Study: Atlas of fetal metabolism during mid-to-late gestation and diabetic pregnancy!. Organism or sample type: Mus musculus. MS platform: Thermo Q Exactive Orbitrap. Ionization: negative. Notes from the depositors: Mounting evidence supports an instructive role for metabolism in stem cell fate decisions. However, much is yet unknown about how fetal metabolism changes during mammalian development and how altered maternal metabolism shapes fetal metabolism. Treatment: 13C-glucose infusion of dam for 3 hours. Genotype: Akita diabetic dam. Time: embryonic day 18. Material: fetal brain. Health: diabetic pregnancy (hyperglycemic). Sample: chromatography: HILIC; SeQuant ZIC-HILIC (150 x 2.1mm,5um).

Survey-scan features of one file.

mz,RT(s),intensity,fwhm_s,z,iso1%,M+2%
279.067,254,2.7e4,16,-,-,-
415.065,254,2.5e4,35,-,-,-
340.082,254,2.2e4,26,-,-,-
72.992,254,2.1e4,35,-,-,-
260.128,254,2.0e4,170,-,-,-
164.034,254,2.0e4,29,-,-,-
162.067,254,1.9e4,68,-,-,-
240.142,254,1.6e4,136,-,-,-
187.012,254,1.6e4,16,-,-,-
193.061,258,1.8e5,19,-,-,-
87.007,258,1.8e5,35,-,-,-
298.989,258,1.6e5,13,-,-,-
341.078,258,1.4e5,26,-,-,-
71.012,258,1.3e5,45,-,-,-
115.019,258,1.1e5,16,-,-,-
233.082,258,8.2e4,26,-,-,-
192.066,258,5.8e4,22,-,-,-
133.030,258,4.4e4,32,-,-,-
89.005,258,3.2e4,29,-,-,-
182.998,258,3.1e4,22,-,-,-
344.088,258,2.7e4,16,-,-,-
167.052,258,2.4e4,267,-,-,-
116.927,261,1.1e5,16,-,-,-
92.044,261,9.4e4,35,-,-,-
287.989,261,8.2e4,26,-,-,-
333.093,261,7.7e4,26,-,-,-
94.048,261,7.6e4,29,-,-,-
425.012,261,6.8e4,38,-,-,-
217.034,261,6.7e4,35,-,-,-
239.039,261,5.9e4,35,-,-,-
401.081,261,4.6e4,16,-,-,-
188.060,261,4.4e4,19,-,-,-
111.049,261,4.3e4,35,-,-,-
426.122,261,3.7e4,29,-,-,-
90.036,261,3.7e4,38,-,-,-
273.985,261,3.6e4,26,-,-,-
192.997,261,3.6e4,35,-,-,-
381.005,261,3.6e4,29,-,-,-
201.056,261,2.4e4,16,-,-,-
251.058,261,2.2e4,35,-,-,-
172.060,261,1.8e4,45,-,-,-
92.030,264,1.9e5,26,-,-,-
379.099,264,1.8e5,23,-,-,-
413.166,264,1.3e5,35,-,-,-
435.088,264,1.3e5,42,1,23,-
92.022,264,1.2e5,32,-,-,-
346.118,264,1.1e5,29,-,-,-
223.038,264,1.1e5,29,-,-,-
90.035,264,9.0e4,35,-,-,-
328.044,264,5.4e4,35,-,-,-
197.004,264,4.9e4,32,-,-,-
324.073,264,4.7e4,25,-,-,-
99.007,264,4.6e4,32,-,-,-
269.978,264,4.5e4,26,-,-,-
110.023,264,2.6e4,115,-,-,-
278.069,264,2.5e4,38,-,-,-
261.149,264,1.9e4,277,-,-,-
362.119,264,1.6e4,16,-,-,-
157.012,267,1.8e5,35,-,-,-
270.975,267,1.5e5,32,-,-,-
481.192,267,7.3e4,39,1,30,-
451.145,267,7.0e4,19,-,-,-
291.995,267,6.5e4,29,-,-,-
293.051,267,6.1e4,22,-,-,-
226.082,267,5.7e4,32,-,-,-
366.962,267,3.6e4,23,-,-,-
174.076,267,3.3e4,67,-,-,-
136.068,267,3.0e4,32,-,-,-
211.007,267,2.9e4,26,-,-,-
118.021,267,2.0e4,52,-,-,-
328.154,267,1.6e4,75,-,-,-
339.049,270,1.7e5,19,-,-,-
130.125,270,1.1e5,29,-,-,-
194.904,270,1.0e5,23,-,-,-
130.080,270,7.4e4,16,-,-,-
461.151,270,4.7e4,16,-,-,-
288.107,270,4.7e4,22,-,-,-
131.083,270,4.1e4,35,-,-,-
242.102,270,3.3e4,161,-,-,-
136.027,270,2.4e4,32,-,-,-
132.093,270,2.4e4,35,-,-,-
226.074,270,2.2e4,19,-,-,-
137.985,270,2.1e4,60,-,-,-
78.994,270,2.1e4,16,-,-,-
381.041,270,2.1e4,13,-,-,-
144.044,270,2.0e4,19,-,-,-
243.086,270,1.7e4,44,-,-,-
169.086,270,1.5e4,25,-,-,-
85.003,270,1.4e4,26,-,-,-
92.024,274,1.7e5,19,-,-,-
193.070,274,1.7e5,29,-,-,-
207.076,274,1.4e5,25,-,-,-
130.069,274,1.3e5,29,-,-,-
130.102,274,1.2e5,22,-,-,-
154.946,274,4.9e4,57,-,-,-
343.062,274,3.9e4,47,-,-,-
231.098,274,2.9e4,29,-,-,-
305.135,274,2.8e4,25,-,-,-
298.023,274,2.7e4,16,-,-,-
219.012,274,2.3e4,26,-,-,-
174.953,274,1.7e4,38,-,-,-
142.086,274,1.6e4,53,-,-,-
244.118,274,1.5e4,44,-,-,-
372.104,277,1.2e5,19,1,29,-
169.016,277,1.1e5,28,-,-,-
304.051,277,9.5e4,29,-,-,-
130.046,277,9.4e4,38,-,-,-
130.091,277,8.9e4,35,-,-,-
130.081,277,8.0e4,41,-,-,-
264.108,277,6.4e4,32,-,-,-
348.090,277,4.1e4,29,-,-,-
173.956,277,3.9e4,54,-,-,-
197.021,277,3.6e4,29,-,-,-
370.091,277,3.0e4,19,-,-,-
363.089,277,2.7e4,19,-,-,-
196.072,277,2.7e4,28,-,-,-
205.089,277,2.3e4,57,-,-,-
276.017,277,2.2e4,22,-,-,-
250.144,277,2.2e4,138,-,-,-
268.945,277,2.0e4,16,-,-,-
322.113,280,1.7e5,35,1,13,-
325.966,280,9.2e4,29,-,-,-
89.029,280,8.9e4,12,-,-,-
342.012,280,4.1e4,25,-,-,-
270.101,280,4.0e4,32,-,-,-
173.983,280,3.6e4,28,-,-,-
152.050,280,3.1e4,22,-,-,-
159.076,280,2.5e4,19,-,-,-
264.073,280,2.5e4,22,-,-,-
470.007,280,1.9e4,41,-,-,-
269.248,280,1.6e4,113,-,-,-
391.047,280,1.4e4,28,-,-,-
220.092,283,2.0e5,32,1,15,-
202.107,283,7.8e4,41,-,-,-
130.049,283,7.7e4,16,-,-,-
160.096,283,7.6e4,35,-,-,-
158.117,283,6.4e4,35,-,-,-
281.098,283,3.5e4,9,-,-,-
130.094,283,3.5e4,28,-,-,-
308.072,283,3.3e4,35,-,-,-
386.119,283,3.2e4,28,-,-,-
152.052,283,2.9e4,22,-,-,-
95.004,283,2.6e4,203,-,-,-
166.109,283,2.2e4,191,-,-,-
386.181,283,2.0e4,60,-,-,-
239.064,283,1.8e4,12,-,-,-
131.070,283,1.5e4,78,-,-,-
182.935,286,1.3e5,86,-,-,-
146.964,286,1.2e5,19,-,-,-
130.126,286,1.0e5,19,-,-,-
183.030,286,1.0e5,22,-,-,-
176.055,286,9.6e4,31,-,-,-
280.077,286,8.7e4,19,-,-,-
273.075,286,5.6e4,22,-,-,-
313.930,286,4.1e4,28,-,-,-
267.082,286,3.8e4,16,-,-,-
236.952,286,2.8e4,25,-,-,-
150.016,286,2.8e4,19,-,-,-
300.119,286,2.7e4,28,-,-,-
444.197,286,2.5e4,28,-,-,-
236.979,286,2.5e4,13,-,-,-
339.122,286,1.8e4,25,-,-,-
160.948,286,1.8e4,28,-,-,-
128.018,286,1.6e4,19,-,-,-
213.012,286,1.5e4,13,-,-,-
236.004,289,9.7e4,40,-,-,-
184.967,289,6.4e4,43,-,-,-
130.090,289,5.7e4,35,-,-,-
144.974,289,5.4e4,204,-,-,-
253.030,289,3.3e4,34,-,-,-
184.894,289,3.3e4,35,-,-,-
166.030,289,2.2e4,31,-,-,-
237.949,289,2.2e4,19,-,-,-
179.065,289,2.2e4,22,-,-,-
310.096,289,2.1e4,31,-,-,-
253.216,289,1.6e4,19,-,-,-
94.982,289,1.6e4,116,-,-,-
183.101,289,1.6e4,22,-,-,-
184.097,289,1.4e4,16,-,-,-
155.008,293,1.8e5,28,-,-,-
392.112,293,9.5e4,19,-,-,-
96.976,293,8.4e4,349,-,-,-
280.085,293,6.8e4,31,-,-,-
130.071,293,6.0e4,25,-,-,-
250.067,293,5.1e4,19,-,-,-
233.020,293,4.4e4,16,-,-,-
156.012,293,4.0e4,34,-,-,-
284.081,293,3.8e4,16,-,-,-
131.044,293,3.5e4,28,-,-,-
182.048,293,3.1e4,25,-,-,-
296.073,293,2.9e4,22,-,-,-
283.132,293,2.7e4,19,-,-,-
130.076,293,2.5e4,41,-,-,-
272.018,293,2.5e4,41,-,-,-
388.135,293,2.5e4,19,-,-,-
148.090,293,2.3e4,22,-,-,-
201.112,293,2.3e4,31,-,-,-
253.085,293,2.3e4,129,-,-,-
148.048,293,2.0e4,22,-,-,-
447.208,293,2.0e4,16,-,-,-
185.044,293,1.4e4,25,-,-,-
77.013,293,1.3e4,16,-,-,-
107.049,293,1.3e4,19,-,-,-
116.927,296,1.0e5,28,-,-,-
253.049,296,8.9e4,28,-,-,-
188.035,296,8.5e4,22,-,-,-
194.905,296,7.8e4,25,-,-,-
301.999,296,6.9e4,38,-,-,-
319.076,296,5.7e4,19,-,-,-
330.068,296,4.2e4,22,-,-,-
189.087,296,4.2e4,25,-,-,-
478.159,296,3.9e4,25,-,-,-
244.031,296,3.8e4,19,-,-,-
289.055,296,3.5e4,25,-,-,-
232.025,296,3.4e4,22,-,-,-
323.007,296,3.3e4,16,-,-,-
147.994,296,3.2e4,16,-,-,-
384.151,296,3.0e4,16,-,-,-
324.004,296,2.9e4,19,-,-,-
361.036,296,2.1e4,19,-,-,-
246.108,296,2.0e4,19,-,-,-
390.114,299,4.8e4,19,-,-,-
317.099,299,4.5e4,25,-,-,-
390.133,299,3.5e4,31,-,-,-
359.130,299,2.8e4,16,-,-,-
337.087,299,2.5e4,25,-,-,-
149.042,299,2.2e4,13,-,-,-
257.924,299,2.1e4,44,-,-,-
127.050,299,2.0e4,28,-,-,-
351.055,299,2.0e4,16,-,-,-
166.065,299,1.9e4,135,-,-,-
308.080,299,1.8e4,25,-,-,-
287.124,299,1.7e4,12,-,-,-
268.070,299,1.6e4,21,-,-,-
222.011,299,1.5e4,16,-,-,-
195.043,302,1.8e5,22,-,-,-
116.034,302,1.2e5,31,-,-,-
126.018,302,1.2e5,25,-,-,-
100.039,302,3.6e4,34,-,-,-
198.054,302,3.1e4,19,-,-,-
182.011,302,2.8e4,21,-,-,-
168.026,302,2.6e4,22,-,-,-
104.034,302,2.6e4,22,-,-,-
266.062,302,2.5e4,16,-,-,-
231.022,302,2.0e4,13,-,-,-
166.046,302,1.9e4,31,-,-,-
209.040,302,1.8e4,16,-,-,-
357.132,302,1.6e4,12,-,-,-
283.067,302,1.5e4,12,-,-,-
414.169,305,1.9e5,18,1,19,-
320.010,305,1.6e5,19,-,-,-
192.032,305,9.4e4,50,-,-,-
320.160,305,9.1e4,15,-,-,-
429.153,305,7.4e4,15,-,-,-
74.023,305,7.1e4,28,-,-,-
377.046,305,6.5e4,15,-,-,-
210.043,305,5.0e4,28,-,-,-
265.056,305,4.7e4,21,-,-,-
182.979,305,4.6e4,40,-,-,-
374.114,305,4.0e4,15,-,-,-
146.063,305,3.3e4,18,-,-,-
317.994,305,3.3e4,16,-,-,-
320.061,305,3.3e4,15,-,-,-
241.037,305,3.3e4,15,-,-,-
392.125,305,3.1e4,15,-,-,-
436.151,305,3.0e4,15,-,-,-
288.058,305,2.0e4,47,-,-,-
146.092,305,2.0e4,15,-,-,-
210.079,305,1.9e4,84,-,-,-
338.072,308,9.3e4,15,-,-,-
126.903,308,6.0e4,22,-,-,-
176.001,308,4.8e4,21,-,-,-
407.171,308,4.4e4,15,-,-,-
116.049,308,3.1e4,18,-,-,-
209.023,308,2.4e4,15,-,-,-
216.098,308,2.3e4,59,-,-,-
306.075,308,2.3e4,38,-,-,-
329.123,308,1.2e4,25,-,-,-
136.039,311,1.8e5,28,-,-,-
298.955,311,1.5e5,15,-,-,-
425.108,311,1.3e5,18,1,17,-
230.102,311,5.7e4,28,-,-,-
130.049,311,5.3e4,46,-,-,-
155.045,311,3.7e4,37,-,-,-
315.038,311,3.3e4,12,-,-,-
369.059,311,3.0e4,18,-,-,-
376.933,311,2.2e4,18,-,-,-
155.106,311,1.3e4,37,-,-,-
380.987,314,1.3e5,37,-,-,-
450.979,314,8.7e4,43,-,-,-
467.117,314,8.4e4,15,-,-,-
346.090,314,6.3e4,15,-,-,-
337.079,314,4.9e4,21,-,-,-
154.049,314,4.0e4,31,-,-,-
379.991,314,3.7e4,37,-,-,-
125.005,314,3.2e4,18,-,-,-
299.007,314,3.1e4,18,-,-,-
350.108,314,2.8e4,25,-,-,-
203.113,314,2.7e4,28,-,-,-
94.991,314,2.5e4,59,-,-,-
125.989,314,2.5e4,25,-,-,-
447.090,314,2.2e4,12,-,-,-
489.099,314,1.9e4,12,-,-,-
170.081,314,1.8e4,106,-,-,-
264.087,314,1.8e4,15,-,-,-
88.002,314,1.6e4,15,-,-,-
317.017,317,2.0e5,28,-,-,-
199.045,317,1.9e5,34,-,-,-
182.988,317,1.4e5,65,-,-,-
80.973,317,1.3e5,15,-,-,-
137.034,317,9.2e4,31,-,-,-
403.111,317,8.1e4,15,-,-,-
347.017,317,6.9e4,25,-,-,-
99.007,317,6.3e4,50,-,-,-
121.049,317,5.4e4,28,-,-,-
344.074,317,4.5e4,12,-,-,-
259.129,317,4.0e4,40,-,-,-
184.951,317,3.8e4,125,-,-,-
437.167,317,3.5e4,15,-,-,-
277.014,317,3.0e4,31,-,-,-
297.014,317,2.2e4,31,-,-,-
397.033,317,1.8e4,12,-,-,-
348.096,317,1.6e4,12,-,-,-
130.930,317,1.6e4,53,-,-,-
180.032,317,1.5e4,12,-,-,-
213.185,317,1.4e4,37,-,-,-
127.039,317,1.4e4,75,-,-,-
225.033,320,1.1e5,28,-,-,-
373.053,320,1.0e5,40,-,-,-
184.968,320,6.6e4,15,-,-,-
422.142,320,5.5e4,25,-,-,-
429.049,320,5.5e4,28,-,-,-
399.103,320,5.0e4,16,-,-,-
399.290,320,3.9e4,15,-,-,-
224.037,320,3.5e4,22,-,-,-
502.058,320,3.2e4,19,-,-,-
536.127,320,3.0e4,12,-,-,-
547.062,320,2.4e4,15,-,-,-
404.166,320,2.2e4,31,-,-,-
99.771,320,2.0e4,12,-,-,-
391.146,320,1.9e4,19,-,-,-
117.091,320,1.7e4,97,-,-,-
510.957,320,1.7e4,28,-,-,-
381.066,320,1.7e4,31,-,-,-
186.964,320,1.6e4,34,-,-,-
318.995,320,1.3e4,43,-,-,-
390.079,324,2.0e5,37,-,-,-
477.058,324,1.3e5,19,-,-,-
503.054,324,1.2e5,22,-,-,-
610.168,324,1.1e5,25,1,23,-
302.014,324,8.8e4,31,-,-,-
643.089,324,8.4e4,22,-,-,-
115.002,324,8.3e4,62,-,-,-
406.071,324,8.0e4,22,-,-,-
629.093,324,5.8e4,22,-,-,-
78.957,324,5.2e4,31,-,-,-
437.038,324,5.1e4,28,-,-,-
379.014,324,4.2e4,40,-,-,-
182.930,324,4.2e4,28,-,-,-
203.029,324,4.1e4,19,-,-,-
607.111,324,3.9e4,16,-,-,-
637.079,324,3.5e4,19,-,-,-
832.194,324,3.4e4,19,-,-,-
493.021,324,3.4e4,16,-,-,-
843.132,324,3.0e4,12,-,-,-
599.125,324,3.0e4,12,-,-,-
581.031,324,3.0e4,22,-,-,-
821.151,324,2.9e4,16,-,-,-
425.078,324,2.9e4,16,-,-,-
389.130,324,2.5e4,12,-,-,-
854.176,324,2.0e4,16,-,-,-
122.031,324,1.9e4,109,-,-,-
458.965,324,1.9e4,31,-,-,-
205.159,324,1.9e4,91,-,-,-
200.002,324,1.9e4,50,-,-,-
236.173,324,1.6e4,138,-,-,-
659.062,324,1.6e4,12,-,-,-
399.050,327,1.2e5,25,-,-,-
199.075,327,9.2e4,22,-,-,-
632.150,327,6.7e4,28,1,26,-
199.022,327,6.2e4,28,-,-,-
236.992,327,5.6e4,31,-,-,-
122.974,327,5.5e4,78,-,-,-
442.122,327,5.2e4,28,-,-,-
398.991,327,4.0e4,19,-,-,-
398.053,327,3.4e4,19,-,-,-
393.115,327,3.3e4,22,-,-,-
373.100,327,3.3e4,19,-,-,-
363.105,327,3.0e4,25,-,-,-
511.040,327,3.0e4,19,-,-,-
603.014,327,2.7e4,28,-,-,-
514.097,327,2.1e4,31,-,-,-
159.028,327,1.9e4,35,-,-,-
318.021,327,1.9e4,25,-,-,-
305.001,327,1.8e4,25,-,-,-
390.857,327,1.6e4,16,-,-,-
184.994,327,1.6e4,22,-,-,-
243.074,327,1.2e4,16,-,-,-
381.030,330,2.0e5,28,1,14,-
199.070,330,1.9e5,15,1,9,-
